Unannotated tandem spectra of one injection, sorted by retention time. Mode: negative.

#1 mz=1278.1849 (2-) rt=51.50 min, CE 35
#peak_mz	Rel. Int.
1256.2657	100
1234.3496	39

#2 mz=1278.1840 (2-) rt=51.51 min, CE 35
#peak_mz	Rel. Int.
1256.4358	100
1234.4922	38

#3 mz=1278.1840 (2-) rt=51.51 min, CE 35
#peak_mz	Rel. Int.
1256.1111	100
1234.1947	42

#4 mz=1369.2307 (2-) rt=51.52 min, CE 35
#peak_mz	Rel. Int.
1348.7085	100
1327.3278	5
1326.6677	26

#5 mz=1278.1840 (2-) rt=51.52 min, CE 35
#peak_mz	Rel. Int.
1256.8143	100
1234.9174	38

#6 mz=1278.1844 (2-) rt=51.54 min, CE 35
#peak_mz	Rel. Int.
1256.8093	100
1234.8939	38

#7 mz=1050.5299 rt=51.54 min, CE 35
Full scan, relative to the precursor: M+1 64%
#peak_mz	Rel. Int.
1032.5281	100
988.7037	5
885.4257	17
841.4825	9
804.5591	3
733.4361	16
674.3725	21
656.4338	3
489.3695	9
374.2990	14

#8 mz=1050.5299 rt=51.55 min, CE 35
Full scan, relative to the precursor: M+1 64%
#peak_mz	Rel. Int.
1033.5547	61
1032.4790	100
886.4714	11
885.3723	23
734.4561	9
733.4044	21
675.3690	11
674.4048	20
489.3248	11
374.2065	17

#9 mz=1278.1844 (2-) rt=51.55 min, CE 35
#peak_mz	Rel. Int.
1257.3181	100
1235.4027	38

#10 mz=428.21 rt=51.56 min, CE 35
#peak_mz	Rel. Int.
368.2129	100

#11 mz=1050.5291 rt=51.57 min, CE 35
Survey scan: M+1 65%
#peak_mz	Rel. Int.
1032.4589	100
988.6877	6
885.3812	20
841.5140	6
733.4085	18
715.4092	4
674.4260	16
656.2932	4
489.2736	6
374.2110	14

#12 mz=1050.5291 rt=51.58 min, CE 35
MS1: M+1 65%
#peak_mz	Rel. Int.
1033.4946	95
1032.5085	100
886.5537	15
885.3610	24
734.5316	14
733.3857	20
675.4692	14
674.4276	25
489.3906	10
374.2286	23

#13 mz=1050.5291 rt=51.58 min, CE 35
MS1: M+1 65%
#peak_mz	Rel. Int.
1034.5947	36
1033.5167	100
886.4520	17
842.5092	7
734.4879	14
733.4708	6
675.4849	14
674.3889	8
375.3319	6
374.2606	10

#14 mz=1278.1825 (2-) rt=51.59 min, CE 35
#peak_mz	Rel. Int.
1257.3406	100
1256.7168	5
1235.3694	38

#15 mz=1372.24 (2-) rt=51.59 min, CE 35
#peak_mz	Rel. Int.
1349.2905	100
1327.4448	26
1326.8424	4

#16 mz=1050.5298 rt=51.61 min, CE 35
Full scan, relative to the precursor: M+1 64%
#peak_mz	Rel. Int.
1032.5001	100
988.6122	6
885.4395	19
841.4432	6
733.4431	16
715.3881	5
674.4122	18
656.4586	3
489.3432	8
374.2083	14

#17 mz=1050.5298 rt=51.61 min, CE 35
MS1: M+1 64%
#peak_mz	Rel. Int.
1033.5493	96
1032.5317	100
886.4785	15
885.4514	24
734.4707	11
733.4426	19
675.4073	14
674.4038	23
489.3651	13
374.2581	21

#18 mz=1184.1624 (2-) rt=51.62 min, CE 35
#peak_mz	Rel. Int.
1991.7053	17
1975.6718	25
1896.4270	29
1311.6083	61
1140.5583	18
1078.5022	29
1011.1742	31
964.5328	60
783.6953	20
557.4220	100

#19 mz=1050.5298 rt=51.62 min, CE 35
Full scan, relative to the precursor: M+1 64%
#peak_mz	Rel. Int.
1034.5212	37
1033.5437	100
886.4828	16
734.4990	15
733.4026	7
675.4401	18
674.4177	7
489.3167	7
375.2846	7
374.2436	12

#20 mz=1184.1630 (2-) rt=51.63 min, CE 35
#peak_mz	Rel. Int.
1928.8005	3
1553.5177	5
1164.4474	8
1163.0928	100
1141.2341	51
1032.7606	5
933.1570	7
813.2086	5
677.5216	3
488.5195	4

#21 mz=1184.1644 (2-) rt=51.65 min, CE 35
#peak_mz	Rel. Int.
1971.2848	30
1949.8854	16
1947.8531	100
1915.4421	36
1767.4542	29
1628.9572	61
1409.6671	16
1139.8242	33
871.9929	54
739.6652	93

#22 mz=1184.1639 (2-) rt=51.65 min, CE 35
#peak_mz	Rel. Int.
1980.5765	4
1942.2760	61
1930.4802	2
1164.8298	5
1163.0798	100
1141.1531	51
1132.7534	11
783.6956	3
458.5546	4
442.6355	3

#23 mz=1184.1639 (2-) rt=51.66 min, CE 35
#peak_mz	Rel. Int.
1974.9299	58
1958.6409	29
1951.1698	18
1914.8176	44
1382.8297	100
1351.7452	91
1120.9373	18
330.2058	15

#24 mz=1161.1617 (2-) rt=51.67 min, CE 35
#peak_mz	Rel. Int.
1882.7736	16
1587.9591	13
1570.7675	17
1569.7970	20
1141.2466	16
1140.4451	96
998.3450	100
989.3916	24
876.3628	15
439.4397	16

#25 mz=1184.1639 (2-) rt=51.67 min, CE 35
#peak_mz	Rel. Int.
1977.7174	100
1168.1030	3
1163.6089	54
1163.0022	30
1141.7095	31
1141.0966	34
1132.8298	2
1127.4539	3

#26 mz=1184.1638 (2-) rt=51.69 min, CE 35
#peak_mz	Rel. Int.
1999.8656	100
1953.3932	23
1934.5153	15
1472.4016	14
1167.0444	25
1132.3240	15
1110.5453	7
1018.9351	13
519.5874	27
432.5963	20

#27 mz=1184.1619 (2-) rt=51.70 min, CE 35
#peak_mz	Rel. Int.
1990.7810	51
1173.8843	26
1165.7517	29
1148.5459	100
1114.9342	25
1012.6617	62
995.5070	24
880.4265	30
763.6845	21
372.6585	22

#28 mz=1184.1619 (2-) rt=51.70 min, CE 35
#peak_mz	Rel. Int.
1710.9143	6
1167.9167	8
1164.6040	6
1163.1104	100
1141.1906	43
1110.8840	5
1025.2186	6
937.4689	14
740.7884	6
462.5367	5

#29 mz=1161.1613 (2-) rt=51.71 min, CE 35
#peak_mz	Rel. Int.
1971.0914	18
1882.8634	24
1570.8215	15
1569.9097	28
1152.7477	16
1140.4902	90
998.3706	100
989.3990	28
941.3333	15
439.4472	14

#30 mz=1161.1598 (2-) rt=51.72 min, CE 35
#peak_mz	Rel. Int.
1882.8981	19
1570.8381	15
1569.8245	18
1539.7723	14
1140.3594	77
1102.7416	17
998.2920	100
995.7742	16
989.4641	25
875.9960	11

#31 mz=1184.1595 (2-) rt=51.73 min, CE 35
#peak_mz	Rel. Int.
1998.5081	30
1987.2242	31
1947.4666	36
1664.4446	44
1076.9517	47
963.8090	31
963.1643	100
659.4670	42
505.2224	33
481.5074	37

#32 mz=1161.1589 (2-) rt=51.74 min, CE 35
#peak_mz	Rel. Int.
1884.0382	15
1882.9226	14
1570.7863	26
1569.8398	19
1539.8268	15
1140.3531	95
998.3215	100
990.2397	18
989.4166	28
876.6644	17

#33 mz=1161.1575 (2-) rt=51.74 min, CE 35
#peak_mz	Rel. Int.
1882.9384	27
1587.7738	19
1569.9590	28
1140.3906	100
998.7854	29
998.1344	87
995.7522	19
989.8315	31
989.0796	18
876.3313	23

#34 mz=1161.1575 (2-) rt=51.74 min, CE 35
#peak_mz	Rel. Int.
1570.8564	18
1569.8335	18
1152.8665	21
1140.8840	72
1140.1182	19
999.2976	25
998.3816	100
990.1453	16
989.4495	26
876.3528	18

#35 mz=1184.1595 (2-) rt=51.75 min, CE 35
#peak_mz	Rel. Int.
1570.9247	8
1441.6334	3
1262.7588	3
1164.7861	3
1163.9443	4
1163.2279	100
1141.4771	45
1072.5049	5
1011.7651	4
964.0469	2

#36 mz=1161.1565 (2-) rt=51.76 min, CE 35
#peak_mz	Rel. Int.
1882.9929	32
1570.8235	25
1569.8282	48
1539.7571	26
1140.7983	63
1140.0908	70
998.6898	35
998.0522	100
989.7632	26
876.2678	25

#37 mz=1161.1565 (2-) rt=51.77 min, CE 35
#peak_mz	Rel. Int.
1883.8959	18
1569.8916	22
1152.9711	33
1140.8242	100
1140.0531	33
1103.0455	18
998.8114	80
998.0625	77
990.1398	29
989.3901	39

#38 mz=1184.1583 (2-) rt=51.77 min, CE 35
#peak_mz	Rel. Int.
1168.6051	7
1164.6361	7
1163.7231	83
1163.0948	100
1141.4792	92
1076.5234	14
1022.5347	11
1013.5737	6
973.1034	9
691.0104	8

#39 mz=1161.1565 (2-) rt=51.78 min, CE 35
#peak_mz	Rel. Int.
1570.9344	23
1153.1506	19
1141.7332	18
1140.9199	88
1094.7090	17
999.7677	17
998.7480	100
989.8129	25
876.4780	16
439.3253	16

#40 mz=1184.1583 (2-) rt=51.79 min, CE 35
#peak_mz	Rel. Int.
1164.2517	50
1163.5466	100
1142.2603	10
1141.5575	27
1076.9098	6
1023.2698	14
1011.8655	9
964.0319	7
890.0929	5
500.4104	6

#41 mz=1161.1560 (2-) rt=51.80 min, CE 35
#peak_mz	Rel. Int.
1884.0027	20
1570.9725	26
1152.9050	36
1141.3376	22
1140.5056	71
999.2083	20
998.3755	100
990.1716	25
989.3306	21
876.3633	22

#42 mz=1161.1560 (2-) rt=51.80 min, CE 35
#peak_mz	Rel. Int.
1974.9017	81
1883.9377	17
1570.8687	17
1153.1753	27
1141.3994	59
1140.6825	58
999.2639	47
998.5309	100
989.8182	36
876.5360	16

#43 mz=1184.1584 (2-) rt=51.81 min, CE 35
#peak_mz	Rel. Int.
1588.9027	8
1168.8000	7
1167.9240	7
1165.4193	23
1164.3989	35
1163.5699	100
1141.6558	45
1076.6722	14
941.9285	8
914.6129	8

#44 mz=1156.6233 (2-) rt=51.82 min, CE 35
#peak_mz	Rel. Int.
1134.7178	100
1112.8237	45

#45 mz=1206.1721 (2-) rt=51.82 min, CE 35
#peak_mz	Rel. Int.
1996.1975	13
1969.9573	20
1966.3455	12
1188.3307	100
1187.0409	11
1170.4467	10
1162.8049	9
1147.7954	9
1145.8921	20
745.0594	11

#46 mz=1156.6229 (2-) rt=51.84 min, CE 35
#peak_mz	Rel. Int.
1134.7310	100
1112.8154	45

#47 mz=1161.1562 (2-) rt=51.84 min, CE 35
#peak_mz	Rel. Int.
1883.9269	15
1570.8020	20
1153.1963	23
1141.3959	59
1140.6953	57
1094.8778	15
999.2799	42
998.5889	100
990.2183	29
876.6947	28

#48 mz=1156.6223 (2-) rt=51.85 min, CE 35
#peak_mz	Rel. Int.
1134.5408	100
1112.6345	49

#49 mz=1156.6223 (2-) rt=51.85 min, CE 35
#peak_mz	Rel. Int.
1135.1353	100
1134.5186	75
1113.7942	6
1112.9534	62

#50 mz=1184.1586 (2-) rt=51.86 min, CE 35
#peak_mz	Rel. Int.
1168.5400	6
1165.1884	10
1164.3464	8
1163.5242	100
1145.8625	12
1141.8414	43
1123.8086	16
1077.2588	6
1068.3342	5
1020.6658	10

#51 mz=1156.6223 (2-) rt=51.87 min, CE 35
#peak_mz	Rel. Int.
1134.7019	100
1112.7913	42

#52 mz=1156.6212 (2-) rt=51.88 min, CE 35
#peak_mz	Rel. Int.
1134.5542	100
1112.6360	54

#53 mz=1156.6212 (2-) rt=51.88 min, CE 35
#peak_mz	Rel. Int.
1134.8757	100
1112.9746	40

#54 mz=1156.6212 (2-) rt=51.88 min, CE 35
#peak_mz	Rel. Int.
1135.2759	100
1113.3528	37

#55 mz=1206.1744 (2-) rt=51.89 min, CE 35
#peak_mz	Rel. Int.
1979.6823	9
1415.6321	7
1188.2544	100
1185.8207	11
1162.6924	5
1157.0723	39
980.9794	7
795.5826	9
730.7212	5
710.5884	9

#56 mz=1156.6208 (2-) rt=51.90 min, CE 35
#peak_mz	Rel. Int.
1984.2977	5
1134.8973	100
1113.7032	2
1112.9304	35

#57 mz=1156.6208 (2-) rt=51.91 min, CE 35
#peak_mz	Rel. Int.
1134.5649	100
1112.5939	54

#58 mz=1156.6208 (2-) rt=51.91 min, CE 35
#peak_mz	Rel. Int.
1135.2949	100
1113.3767	38

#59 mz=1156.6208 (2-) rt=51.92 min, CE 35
#peak_mz	Rel. Int.
1135.9902	100
1114.7876	3
1113.9849	40

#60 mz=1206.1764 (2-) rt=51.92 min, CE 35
#peak_mz	Rel. Int.
1994.7726	5
1989.9421	5
1982.7208	5
1188.8052	7
1188.1973	100
1186.0178	16
1184.0747	14
1157.1527	25
1135.3116	12
640.1874	9

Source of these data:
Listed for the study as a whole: food metagenome, blank sample
Mass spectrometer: LTQ-FT (Thermo Fisher Scientific)
Run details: organism: food metagenome; food: Yogurt
Study: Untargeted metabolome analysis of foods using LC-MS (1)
